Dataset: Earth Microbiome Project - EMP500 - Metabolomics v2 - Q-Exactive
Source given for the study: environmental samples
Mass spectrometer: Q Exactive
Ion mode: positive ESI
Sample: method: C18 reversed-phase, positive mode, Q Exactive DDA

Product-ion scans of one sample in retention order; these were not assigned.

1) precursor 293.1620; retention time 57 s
mz | norm. int.
----- | -----
155.1182 | 118
112.0868 | 519
111.9834 | 61
70.0654 | 1000

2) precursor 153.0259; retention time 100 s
mz | norm. int.
----- | -----
146.0601 | 395
142.0197 | 480
135.0798 | 379
111.9683 | 299
111.0802 | 586
111.0438 | 1000
110.0362 | 329
109.0645 | 588
107.0853 | 995
107.0488 | 682
95.0489 | 512
93.0698 | 601
69.0337 | 277
56.9652 | 539

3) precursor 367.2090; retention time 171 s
mz | norm. int.
----- | -----
367.2098 | 1000
349.1986 | 53
276.3180 | 40
259.9879 | 33
137.0457 | 104
113.0005 | 28
86.0962 | 35

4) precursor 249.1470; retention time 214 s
mz | norm. int.
----- | -----
249.1467 | 1000
231.1385 | 139
197.0121 | 96
191.1069 | 169
189.1278 | 148
189.0908 | 99
163.1115 | 139
161.0960 | 112
145.1008 | 104
133.1010 | 99
131.0856 | 100
109.0650 | 99
107.0856 | 146
99.0440 | 118

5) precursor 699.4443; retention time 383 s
mz | norm. int.
----- | -----
699.4437 | 1000
511.3441 | 69
457.5585 | 57
442.3688 | 58
371.1625 | 71
348.7872 | 57
133.0863 | 70
125.0961 | 58
101.0598 | 145
95.0855 | 56
89.0596 | 154
87.0439 | 54
81.0699 | 65
69.0701 | 64

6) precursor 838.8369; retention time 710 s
mz | norm. int.
----- | -----
477.3291 | 23
462.4146 | 21
430.9131 | 73
362.9260 | 205
344.3870 | 22
294.9385 | 29
259.0530 | 23
240.0896 | 22
226.9514 | 1000
158.9641 | 505
90.9766 | 412

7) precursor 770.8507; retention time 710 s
mz | norm. int.
----- | -----
707.3405 | 23
430.9142 | 54
362.9271 | 135
294.9387 | 32
226.9515 | 1000
217.9774 | 23
158.9640 | 521
90.9766 | 443

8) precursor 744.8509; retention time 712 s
mz | norm. int.
----- | -----
404.9164 | 48
402.8637 | 30
336.9265 | 257
304.2838 | 30
226.9515 | 62
200.9521 | 1000
185.8815 | 32
158.9644 | 32
90.9767 | 82
64.9778 | 517

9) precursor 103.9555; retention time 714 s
mz | norm. int.
----- | -----
97.0075 | 108
62.9295 | 1000
60.0812 | 56
58.0655 | 30

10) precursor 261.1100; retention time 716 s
mz | norm. int.
----- | -----
261.1086 | 820
113.4144 | 178
90.9765 | 1000
89.7507 | 186
58.3286 | 155
57.7848 | 145
54.7548 | 210
53.1850 | 139

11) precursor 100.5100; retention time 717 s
mz | norm. int.
----- | -----
98.9612 | 27
98.0073 | 126
93.9559 | 139
90.9477 | 63
89.0020 | 238
75.9456 | 150
72.9374 | 126
59.9307 | 1000
59.0608 | 64
58.9431 | 110
57.9353 | 314

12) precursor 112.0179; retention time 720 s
mz | norm. int.
----- | -----
106.9629 | 153
98.0072 | 191
97.0095 | 22
89.0019 | 344
88.9524 | 596
88.0043 | 38
71.9405 | 49
70.9421 | 1000

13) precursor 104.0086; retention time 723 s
mz | norm. int.
----- | -----
99.0033 | 63
97.0077 | 1000
78.9972 | 160
62.9295 | 383
60.9869 | 65

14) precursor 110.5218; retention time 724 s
mz | norm. int.
----- | -----
108.9582 | 22
97.0095 | 43
96.0093 | 68
90.9476 | 52
88.0042 | 107
87.0041 | 1000
77.9989 | 140
72.9373 | 62
68.9353 | 24

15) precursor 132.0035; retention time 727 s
mz | norm. int.
----- | -----
122.0192 | 585
121.9661 | 148
113.9637 | 598
108.9583 | 141
99.0032 | 261
98.0072 | 48
97.0091 | 113
90.9477 | 573
90.9032 | 198
89.0020 | 72
88.0043 | 177
73.0287 | 44
72.9374 | 1000
62.9294 | 149

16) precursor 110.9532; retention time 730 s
mz | norm. int.
----- | -----
106.9629 | 35
97.0095 | 582
96.0093 | 49
88.9522 | 96
88.0042 | 1000
87.0041 | 496
78.9989 | 39
77.9991 | 57
72.9375 | 41
70.9421 | 170
69.9431 | 43
69.9338 | 231
67.9352 | 101
51.9405 | 76

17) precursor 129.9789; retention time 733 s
mz | norm. int.
----- | -----
125.9610 | 157
120.0235 | 74
113.9637 | 291
111.9681 | 116
107.9503 | 133
106.9630 | 79
97.0076 | 351
96.0094 | 108
89.9397 | 84
88.9525 | 243
87.0041 | 1000
77.9988 | 91
71.9295 | 144
70.9421 | 151

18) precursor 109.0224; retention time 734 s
mz | norm. int.
----- | -----
103.9559 | 28
90.9477 | 62
87.0041 | 176
86.0064 | 117
85.9455 | 53
81.0702 | 21
72.9373 | 82
68.9430 | 69
68.9354 | 24
67.9352 | 1000
67.0546 | 43
51.9405 | 35

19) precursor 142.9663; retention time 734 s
mz | norm. int.
----- | -----
142.9669 | 672
132.9763 | 253
120.0235 | 1000
119.9508 | 174
118.9674 | 202
116.9718 | 127
114.9659 | 291
113.9637 | 229
97.0074 | 254
90.9476 | 235
79.0180 | 152
73.9379 | 161
72.9374 | 223
56.9428 | 119

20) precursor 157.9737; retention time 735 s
mz | norm. int.
----- | -----
146.9617 | 68
134.9728 | 42
128.9499 | 35
125.0025 | 1000
116.9612 | 47
113.9425 | 29
111.9681 | 56
106.9920 | 366
97.0076 | 355
78.9970 | 78
70.9421 | 32
60.9144 | 25
55.9348 | 47
